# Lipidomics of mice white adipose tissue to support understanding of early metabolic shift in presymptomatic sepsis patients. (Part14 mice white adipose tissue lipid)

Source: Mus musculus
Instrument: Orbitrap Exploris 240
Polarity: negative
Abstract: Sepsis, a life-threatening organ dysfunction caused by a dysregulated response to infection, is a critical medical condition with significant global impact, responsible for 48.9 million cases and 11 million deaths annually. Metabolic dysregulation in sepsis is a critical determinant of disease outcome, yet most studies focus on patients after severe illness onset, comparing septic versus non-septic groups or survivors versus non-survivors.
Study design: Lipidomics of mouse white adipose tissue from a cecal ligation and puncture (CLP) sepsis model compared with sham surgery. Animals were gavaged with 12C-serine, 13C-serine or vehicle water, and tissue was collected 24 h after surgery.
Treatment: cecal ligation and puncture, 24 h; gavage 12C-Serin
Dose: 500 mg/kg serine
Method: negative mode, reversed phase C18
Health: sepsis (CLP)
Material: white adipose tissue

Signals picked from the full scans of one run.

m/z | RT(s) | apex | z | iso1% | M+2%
1132.134 | 540 | 1.0e5 | 1 | 89 | 58
794.382 | 541 | 2.8e5 | 1 | 52 | 37
203.087 | 541 | 1.9e5 | - | - | -
492.109 | 541 | 1.7e5 | - | - | -
951.233 | 541 | 1.4e5 | 1 | 94 | -
895.154 | 541 | 1.1e5 | 1 | 43 | -
649.460 | 541 | 9.8e4 | - | - | -
1085.128 | 541 | 6.9e5 | 1 | 101 | 103
818.332 | 541 | 2.2e5 | - | - | -
799.329 | 541 | 2.1e5 | - | - | -
804.411 | 541 | 9.1e4 | 1 | 55 | -
852.341 | 541 | 9.1e4 | - | - | -
779.322 | 542 | 3.8e5 | 1 | 43 | -
225.897 | 542 | 3.0e5 | - | - | -
797.331 | 542 | 2.4e5 | - | - | -
693.467 | 542 | 2.2e5 | - | - | -
239.949 | 543 | 3.6e5 | - | - | -
953.232 | 543 | 1.0e5 | - | - | -
720.486 | 543 | 3.2e5 | - | - | -
838.389 | 543 | 1.0e5 | - | - | -
1025.157 | 544 | 1.9e5 | 1 | 101 | 95
421.226 | 544 | 1.1e5 | 1 | 30 | -
504.135 | 544 | 1.8e5 | - | - | -
798.331 | 544 | 1.5e5 | - | - | -
789.352 | 544 | 1.1e5 | - | - | -
852.472 | 544 | 1.0e5 | 1 | 67 | -
817.157 | 545 | 7.0e5 | 1 | 78 | 65
215.868 | 545 | 4.9e5 | - | - | -
229.920 | 545 | 3.3e5 | - | - | -
727.107 | 545 | 2.9e5 | 1 | 70 | 53
502.138 | 545 | 2.8e5 | - | - | -
907.208 | 545 | 2.4e5 | 1 | 75 | 60
790.500 | 545 | 1.9e5 | 1 | 44 | -
494.106 | 545 | 1.7e5 | - | - | -
800.326 | 545 | 1.5e5 | 1 | 48 | 27
970.202 | 546 | 1.4e5 | 1 | 74 | 75
943.184 | 546 | 1.5e5 | 1 | 81 | 96
947.181 | 546 | 9.6e4 | - | - | -
1021.200 | 547 | 2.5e5 | 1 | 82 | 93
775.596 | 548 | 3.9e5 | 1 | 44 | 10
977.170 | 548 | 1.1e5 | 1 | 85 | 86
672.278 | 548 | 1.0e5 | 1 | 36 | 91
1006.124 | 549 | 3.5e5 | 1 | 98 | 78
996.095 | 549 | 2.2e5 | 1 | 93 | 108
788.580 | 549 | 1.6e5 | - | - | -
878.591 | 550 | 3.9e5 | - | - | -
879.594 | 552 | 2.0e5 | - | - | -
416.074 | 552 | 9.7e4 | - | - | -
748.528 | 554 | 3.8e5 | 1 | 48 | 14
219.892 | 554 | 1.6e5 | - | - | -
846.547 | 556 | 1.2e5 | - | - | -
786.351 | 558 | 2.2e5 | 1 | 41 | -
703.497 | 558 | 1.5e5 | 1 | 44 | -
209.834 | 559 | 2.0e5 | - | - | -
303.939 | 560 | 1.8e5 | - | - | -
771.484 | 560 | 1.3e5 | 1 | 58 | -
212.911 | 560 | 1.1e5 | - | - | -
305.936 | 561 | 1.3e5 | - | - | -
299.866 | 561 | 1.2e5 | - | - | -
702.289 | 566 | 2.7e5 | 1 | 37 | 14
627.465 | 566 | 1.3e5 | 1 | 41 | -
708.322 | 566 | 2.8e5 | 1 | 40 | 64
255.822 | 568 | 2.0e5 | - | - | -
695.452 | 568 | 9.9e4 | 1 | 47 | -
698.513 | 571 | 4.3e5 | 1 | 48 | 12
826.338 | 572 | 3.6e5 | 1 | 49 | -
825.343 | 572 | 2.0e5 | - | - | -
1088.127 | 572 | 1.0e5 | 1 | 67 | -
821.499 | 572 | 9.9e4 | 1 | 49 | -
753.512 | 572 | 1.4e5 | 1 | 49 | -
1085.129 | 573 | 1.4e5 | 1 | 95 | 102
736.309 | 573 | 9.5e4 | - | - | -
824.340 | 574 | 4.1e5 | - | - | -
985.132 | 574 | 2.2e5 | - | - | -
828.336 | 574 | 1.5e5 | 1 | 44 | -
933.215 | 574 | 1.2e5 | 1 | 82 | -
801.612 | 574 | 1.1e5 | 1 | 52 | -
960.078 | 574 | 3.1e5 | 1 | 85 | -
834.369 | 574 | 1.8e5 | 1 | 51 | 78
968.115 | 574 | 9.5e4 | 1 | 93 | -
990.165 | 575 | 2.9e5 | 1 | 74 | 66
934.533 | 575 | 1.6e5 | 1 | 50 | -
947.181 | 575 | 1.3e5 | - | - | -
727.107 | 576 | 2.4e5 | 1 | 73 | 58
907.207 | 576 | 2.2e5 | 1 | 90 | 81
728.523 | 576 | 9.0e4 | 1 | 53 | -
817.157 | 576 | 6.0e5 | 1 | 77 | 63
962.077 | 576 | 4.7e5 | 1 | 65 | 69
1006.124 | 576 | 4.4e5 | 1 | 78 | 77
996.096 | 576 | 3.0e5 | 1 | 92 | 102
872.562 | 576 | 2.8e5 | 1 | 56 | -
944.184 | 576 | 1.9e5 | - | - | -
1002.521 | 576 | 1.4e5 | - | - | -
940.549 | 576 | 1.2e5 | 1 | 39 | -
794.546 | 576 | 1.1e5 | 1 | 52 | 45
994.185 | 576 | 9.9e4 | 1 | 95 | 95
945.182 | 577 | 2.6e5 | 1 | 61 | -
966.207 | 577 | 1.1e5 | - | - | -
935.213 | 577 | 9.8e4 | - | - | -
977.171 | 578 | 1.6e5 | 1 | 81 | 74
762.325 | 578 | 9.2e4 | 1 | 54 | 89
1021.200 | 578 | 3.5e5 | 1 | 87 | -
943.183 | 578 | 2.1e5 | - | - | -
807.585 | 578 | 9.2e4 | - | - | -
1046.016 | 579 | 9.5e4 | 1 | 91 | -
1048.013 | 580 | 1.1e5 | 1 | 65 | -
800.340 | 582 | 1.2e5 | - | - | -
774.323 | 583 | 1.7e5 | 1 | 42 | 105
802.333 | 583 | 1.0e5 | - | - | -
652.483 | 586 | 1.4e5 | - | - | -
724.528 | 586 | 1.0e5 | 1 | 45 | -
263.889 | 586 | 2.0e5 | - | - | -
653.481 | 587 | 6.2e5 | 1 | 41 | 10
572.481 | 587 | 3.2e5 | 1 | 36 | 34
661.369 | 587 | 1.7e5 | 1 | 39 | 64
671.398 | 587 | 1.3e5 | 1 | 47 | 44
1087.128 | 587 | 1.1e5 | - | - | -
738.336 | 587 | 1.1e5 | 1 | 41 | -
721.468 | 588 | 4.2e5 | 1 | 40 | -
725.442 | 588 | 2.9e5 | 1 | 39 | 16
599.500 | 588 | 2.4e5 | 1 | 31 | -
1085.128 | 588 | 1.4e5 | - | - | -
670.471 | 588 | 1.0e5 | 1 | 40 | -
650.498 | 588 | 1.7e5 | - | - | -
308.908 | 588 | 1.3e5 | - | - | -
261.892 | 589 | 3.0e5 | - | - | -
1086.129 | 589 | 1.2e5 | - | - | -
984.548 | 591 | 8.9e4 | 1 | 58 | -
858.526 | 592 | 1.1e5 | - | - | -
922.578 | 593 | 1.7e5 | 1 | 44 | 17
1040.121 | 593 | 1.1e5 | 1 | 78 | -
830.591 | 593 | 6.3e5 | 1 | 56 | 14
996.076 | 593 | 1.3e5 | 1 | 71 | 85
977.152 | 593 | 1.0e5 | - | - | -
986.046 | 594 | 1.7e5 | 1 | 57 | 94
803.105 | 595 | 4.3e5 | - | - | -
1048.012 | 595 | 3.2e5 | 1 | 62 | 60
1046.014 | 595 | 2.3e5 | 1 | 86 | -
982.044 | 595 | 1.6e5 | 1 | 84 | 103
963.119 | 595 | 1.5e5 | 1 | 92 | 83
1056.044 | 595 | 1.5e5 | 1 | 84 | 100
978.154 | 595 | 1.0e5 | 1 | 80 | -
1037.120 | 595 | 1.1e5 | 1 | 89 | 78
297.869 | 595 | 1.1e5 | - | - | -
804.106 | 596 | 3.5e5 | 1 | 81 | 42
257.819 | 599 | 2.1e5 | - | - | -
1071.166 | 600 | 1.5e5 | 1 | 97 | 91
1025.160 | 600 | 1.4e5 | 1 | 81 | 80
768.316 | 601 | 2.1e5 | - | - | -
770.314 | 601 | 2.0e5 | 1 | 46 | -
769.449 | 601 | 1.7e5 | 1 | 46 | -
670.471 | 601 | 1.6e5 | 1 | 40 | -
720.471 | 601 | 1.6e5 | - | - | -
730.305 | 601 | 1.3e5 | 1 | 33 | -
652.484 | 601 | 2.7e5 | - | - | -
736.336 | 602 | 7.4e5 | 1 | 38 | 20
721.468 | 602 | 6.0e5 | 1 | 44 | -
747.315 | 602 | 2.0e5 | 1 | 53 | 84
735.341 | 603 | 4.9e5 | - | - | -
725.442 | 603 | 4.4e5 | 1 | 38 | 10
778.346 | 603 | 2.0e5 | 1 | 63 | 69
722.314 | 603 | 1.4e5 | 1 | 57 | -
643.452 | 603 | 1.3e5 | - | - | -
769.319 | 603 | 1.3e5 | - | - | -
1021.182 | 607 | 1.0e5 | 1 | 80 | -
983.205 | 607 | 9.0e4 | - | - | -
221.889 | 611 | 1.5e5 | - | - | -
1074.093 | 612 | 1.8e5 | 1 | 65 | 47
1100.088 | 612 | 1.3e5 | 1 | 103 | -
1092.059 | 612 | 1.1e5 | 1 | 71 | 75
1072.095 | 613 | 1.4e5 | 1 | 83 | -
313.968 | 613 | 1.4e5 | - | - | -
1138.065 | 613 | 1.1e5 | 1 | 71 | 69
1007.166 | 614 | 1.6e5 | 1 | 95 | 68
1102.087 | 614 | 1.5e5 | 1 | 76 | 57
1037.118 | 614 | 1.4e5 | 1 | 75 | 50
204.974 | 614 | 1.1e5 | - | - | -
299.002 | 614 | 3.2e5 | - | - | -
1079.187 | 614 | 1.8e5 | 1 | 90 | 85
882.553 | 614 | 1.4e5 | 1 | 59 | -
1029.192 | 614 | 1.0e5 | - | - | -
1002.173 | 614 | 9.4e4 | - | - | -
962.555 | 614 | 9.1e4 | - | - | -
1001.172 | 614 | 8.9e4 | - | - | -
800.340 | 615 | 2.3e5 | 1 | 62 | -
271.921 | 615 | 2.0e5 | - | - | -
1090.507 | 615 | 1.4e5 | - | - | -
821.565 | 615 | 1.4e5 | - | - | -
252.997 | 615 | 1.1e5 | - | - | -
1089.505 | 615 | 1.0e5 | - | - | -
1036.117 | 615 | 9.9e4 | - | - | -
1003.169 | 615 | 9.7e4 | 1 | 85 | 57
802.337 | 616 | 2.9e5 | 1 | 43 | 22
1096.524 | 616 | 1.3e5 | 1 | 60 | -
1035.565 | 616 | 1.1e5 | 1 | 55 | -
626.252 | 616 | 9.4e4 | - | - | -
898.578 | 616 | 7.5e5 | 1 | 55 | -
960.549 | 616 | 4.4e5 | 1 | 52 | -
493.242 | 616 | 3.4e5 | 1 | 27 | -
229.874 | 616 | 2.4e5 | - | - | -
512.166 | 616 | 1.8e5 | - | - | -
847.581 | 616 | 1.6e5 | - | - | -
797.500 | 616 | 1.2e5 | 1 | 39 | -
346.018 | 616 | 1.2e5 | - | - | -
231.871 | 616 | 1.1e5 | - | - | -
812.367 | 616 | 1.1e5 | - | - | -
811.373 | 616 | 9.2e4 | - | - | -
1028.536 | 617 | 2.8e5 | - | - | -
966.565 | 617 | 2.3e5 | 1 | 47 | 18
888.550 | 617 | 1.2e5 | 1 | 58 | -
1021.517 | 617 | 1.1e5 | 1 | 48 | -
1013.200 | 617 | 9.0e4 | - | - | -
893.155 | 618 | 7.6e5 | 1 | 75 | 80
875.144 | 618 | 6.2e5 | 1 | 82 | 72
210.950 | 618 | 5.3e5 | - | - | -
221.025 | 618 | 4.2e5 | - | - | -
803.105 | 618 | 2.7e5 | 1 | 68 | 64
914.552 | 618 | 9.7e4 | - | - | -
820.562 | 618 | 2.9e5 | - | - | -
697.490 | 618 | 1.0e5 | - | - | -
729.512 | 619 | 2.7e5 | 1 | 50 | -
795.465 | 619 | 2.1e5 | 1 | 48 | -
1029.539 | 619 | 1.3e5 | 1 | 42 | -
1158.495 | 619 | 1.1e5 | - | - | -
810.369 | 620 | 1.6e5 | - | - | -
900.584 | 620 | 1.3e5 | - | - | -
822.561 | 620 | 1.2e5 | 1 | 54 | -
1011.200 | 620 | 1.1e5 | 1 | 92 | -
801.476 | 620 | 1.1e5 | 1 | 51 | -
689.408 | 620 | 1.4e5 | - | - | -
205.988 | 620 | 1.4e5 | - | - | -
828.341 | 620 | 1.2e5 | 1 | 49 | -
724.466 | 620 | 1.1e5 | - | - | -
763.354 | 621 | 4.9e5 | - | - | -
954.122 | 621 | 2.0e5 | 1 | 88 | 64
227.894 | 621 | 1.1e5 | - | - | -
806.359 | 621 | 9.2e4 | 1 | 60 | -
716.523 | 622 | 5.3e5 | 1 | 44 | 10
491.359 | 622 | 2.1e5 | 1 | 37 | -
856.606 | 622 | 1.3e5 | - | - | -
935.111 | 622 | 1.2e5 | - | - | -
770.382 | 622 | 6.6e5 | 1 | 39 | 42
635.489 | 622 | 1.3e5 | 1 | 46 | -
753.464 | 622 | 1.3e5 | - | - | -
625.460 | 622 | 1.1e5 | 1 | 63 | 48
764.351 | 623 | 2.9e5 | 1 | 31 | -
773.331 | 623 | 2.9e5 | 1 | 43 | 71
746.487 | 623 | 2.6e5 | - | - | -
953.122 | 623 | 2.3e5 | - | - | -
780.411 | 623 | 1.9e5 | 1 | 51 | -
421.226 | 623 | 1.8e5 | - | - | -
1304.839 | 623 | 1.7e5 | 1 | 80 | 92
756.320 | 623 | 1.7e5 | 1 | 35 | -
723.463 | 623 | 1.7e5 | - | - | -
748.329 | 623 | 1.7e5 | 1 | 47 | -
758.358 | 623 | 1.5e5 | 1 | 35 | -
1295.942 | 623 | 1.4e5 | 1 | 93 | 36
248.960 | 623 | 1.2e5 | - | - | -
1314.867 | 623 | 9.8e4 | 1 | 96 | 61
797.332 | 624 | 9.0e4 | - | - | -
669.467 | 625 | 1.8e5 | - | - | -
1089.127 | 625 | 8.9e4 | - | - | -
755.322 | 626 | 4.2e5 | - | - | -
776.331 | 626 | 9.1e4 | - | - | -
794.332 | 626 | 1.8e5 | 1 | 67 | 105
696.486 | 627 | 2.2e5 | - | - | -
804.363 | 627 | 1.1e5 | 1 | 74 | -
670.470 | 627 | 1.1e5 | 1 | 64 | -
1085.128 | 628 | 2.5e5 | 1 | 108 | 102
461.116 | 628 | 1.5e5 | 1 | 46 | -
936.110 | 628 | 1.4e5 | 1 | 78 | 87
908.208 | 629 | 2.2e5 | - | - | -
820.155 | 629 | 1.2e5 | - | - | -
817.157 | 629 | 3.5e5 | 1 | 63 | -
907.207 | 629 | 2.3e5 | - | - | -
919.185 | 629 | 9.5e4 | - | - | -
924.075 | 630 | 1.8e5 | - | - | -
926.079 | 630 | 1.7e5 | 1 | 47 | 63
996.079 | 630 | 1.6e5 | - | - | -
922.077 | 630 | 1.4e5 | 1 | 83 | -
917.185 | 630 | 1.3e5 | - | - | -
909.206 | 631 | 1.9e5 | 1 | 57 | 39
904.152 | 631 | 1.6e5 | 1 | 61 | -
932.105 | 631 | 1.4e5 | - | - | -
1006.123 | 631 | 1.2e5 | - | - | -
903.152 | 631 | 1.1e5 | - | - | -
727.107 | 631 | 9.2e4 | 1 | 72 | -
819.156 | 631 | 1.9e5 | - | - | -
1081.172 | 631 | 1.2e5 | - | - | -
1023.201 | 631 | 1.0e5 | - | - | -
1183.128 | 632 | 1.8e5 | - | - | -
1139.145 | 632 | 1.5e5 | - | - | -
997.081 | 632 | 1.5e5 | 1 | 93 | 74
988.046 | 632 | 1.5e5 | - | - | -
1206.169 | 632 | 1.1e5 | - | - | -
746.138 | 633 | 4.1e5 | 1 | 48 | 21
1140.084 | 633 | 3.8e5 | 1 | 69 | -
1129.113 | 633 | 3.4e5 | 1 | 57 | 58
1145.083 | 633 | 3.2e5 | - | - | -
1137.145 | 633 | 1.4e5 | - | - | -
934.105 | 633 | 1.2e5 | - | - | -
1141.227 | 633 | 1.1e5 | - | - | -
488.828 | 633 | 1.1e5 | - | - | -
1142.153 | 633 | 9.8e4 | - | - | -
1121.135 | 633 | 3.8e5 | 1 | 36 | -
1072.143 | 633 | 1.4e5 | 1 | 70 | -
1145.201 | 633 | 1.3e5 | - | - | -
1150.126 | 633 | 1.3e5 | 1 | 93 | -
1158.147 | 633 | 1.2e5 | 1 | 75 | -
1193.157 | 633 | 1.1e5 | - | - | -
1111.106 | 634 | 6.6e5 | 1 | 35 | -
240.059 | 634 | 4.7e5 | - | - | -
1174.151 | 634 | 2.6e5 | - | - | -
1208.167 | 634 | 1.9e5 | 1 | 52 | 47
201.071 | 634 | 1.4e5 | - | - | -
1071.143 | 634 | 1.2e5 | - | - | -
744.545 | 634 | 9.3e4 | - | - | -
1020.220 | 635 | 6.0e5 | 1 | 64 | 25
297.047 | 635 | 4.4e5 | - | - | -
1051.249 | 635 | 4.4e5 | - | - | -
1164.123 | 635 | 3.8e5 | - | - | -
225.025 | 635 | 2.6e5 | - | - | -
1102.116 | 635 | 2.5e5 | - | - | -
769.548 | 635 | 1.5e5 | - | - | -
1155.135 | 635 | 1.4e5 | 1 | 59 | -
729.177 | 635 | 1.0e5 | - | - | -
1115.060 | 635 | 1.0e5 | - | - | -
203.087 | 635 | 5.4e5 | - | - | -
1133.125 | 635 | 2.1e5 | - | - | -
1169.118 | 635 | 1.7e5 | - | - | -
1192.155 | 635 | 1.5e5 | - | - | -
1079.173 | 635 | 1.4e5 | - | - | -
1147.083 | 635 | 1.2e5 | - | - | -
1164.200 | 635 | 1.0e5 | - | - | -
227.494 | 635 | 1.0e5 | - | - | -
1104.191 | 635 | 9.1e4 | - | - | -
241.056 | 636 | 3.1e5 | - | - | -
1112.148 | 636 | 2.7e5 | 1 | 104 | -
1175.152 | 636 | 2.3e5 | 1 | 103 | 69
203.074 | 636 | 1.7e5 | - | - | -
1207.169 | 636 | 1.7e5 | - | - | -
1122.176 | 636 | 1.6e5 | 1 | 94 | -
1069.145 | 636 | 1.3e5 | 1 | 87 | -
803.195 | 636 | 1.3e5 | 1 | 63 | 71
1068.221 | 636 | 1.3e5 | 1 | 107 | -
1146.199 | 636 | 9.8e4 | 1 | 115 | -
224.027 | 637 | 3.2e5 | - | - | -
896.497 | 637 | 2.5e5 | 1 | 48 | -
1103.116 | 637 | 2.3e5 | - | - | -
389.094 | 637 | 2.2e5 | - | - | -
1132.121 | 637 | 1.5e5 | - | - | -
964.483 | 637 | 1.4e5 | - | - | -
1050.250 | 637 | 1.4e5 | - | - | -
1067.219 | 637 | 1.1e5 | - | - | -
742.539 | 637 | 6.3e5 | 1 | 43 | -
1142.084 | 637 | 6.0e5 | 1 | 72 | 75
1052.250 | 637 | 4.7e5 | 1 | 89 | 58
834.526 | 637 | 4.1e5 | 1 | 54 | -
1165.125 | 637 | 4.0e5 | 1 | 114 | 105
1182.127 | 637 | 2.1e5 | - | - | -
1130.179 | 637 | 1.7e5 | - | - | -
1138.146 | 637 | 1.7e5 | - | - | -
1137.245 | 637 | 1.6e5 | 1 | 108 | -
1140.229 | 637 | 1.6e5 | - | - | -
1152.128 | 637 | 1.5e5 | 1 | 98 | 80
1141.156 | 637 | 1.4e5 | - | - | -
1194.155 | 637 | 1.4e5 | 1 | 88 | -
1165.200 | 637 | 9.6e4 | - | - | -
770.382 | 637 | 9.6e4 | - | - | -
298.047 | 637 | 9.3e4 | - | - | -
902.514 | 638 | 1.9e5 | - | - | -
1184.127 | 638 | 1.9e5 | 1 | 58 | 78
1102.210 | 638 | 1.6e5 | - | - | -
1178.150 | 638 | 1.2e5 | - | - | -
1160.148 | 638 | 1.2e5 | - | - | -
1146.083 | 639 | 2.0e5 | - | - | -
768.545 | 639 | 5.1e5 | - | - | -
595.101 | 641 | 9.0e4 | - | - | -
1122.128 | 641 | 1.0e5 | - | - | -
1128.113 | 643 | 1.1e5 | - | - | -
755.323 | 643 | 1.1e5 | - | - | -
792.553 | 644 | 1.4e5 | 1 | 59 | -
313.968 | 645 | 1.3e5 | - | - | -
221.889 | 645 | 1.3e5 | - | - | -
303.939 | 648 | 1.7e5 | - | - | -
219.892 | 648 | 1.4e5 | - | - | -
297.869 | 648 | 9.6e4 | - | - | -
1138.064 | 648 | 9.6e4 | 1 | 88 | -
341.049 | 649 | 2.0e5 | - | - | -
305.936 | 649 | 1.2e5 | - | - | -
204.974 | 649 | 9.0e4 | - | - | -
215.868 | 652 | 4.9e5 | - | - | -
229.920 | 652 | 2.8e5 | - | - | -
261.892 | 652 | 2.8e5 | - | - | -
231.917 | 652 | 1.9e5 | - | - | -
217.866 | 652 | 3.2e5 | - | - | -
271.921 | 652 | 1.4e5 | - | - | -
965.194 | 653 | 2.7e5 | - | - | -
893.156 | 653 | 1.8e5 | - | - | -
696.486 | 653 | 1.2e5 | - | - | -
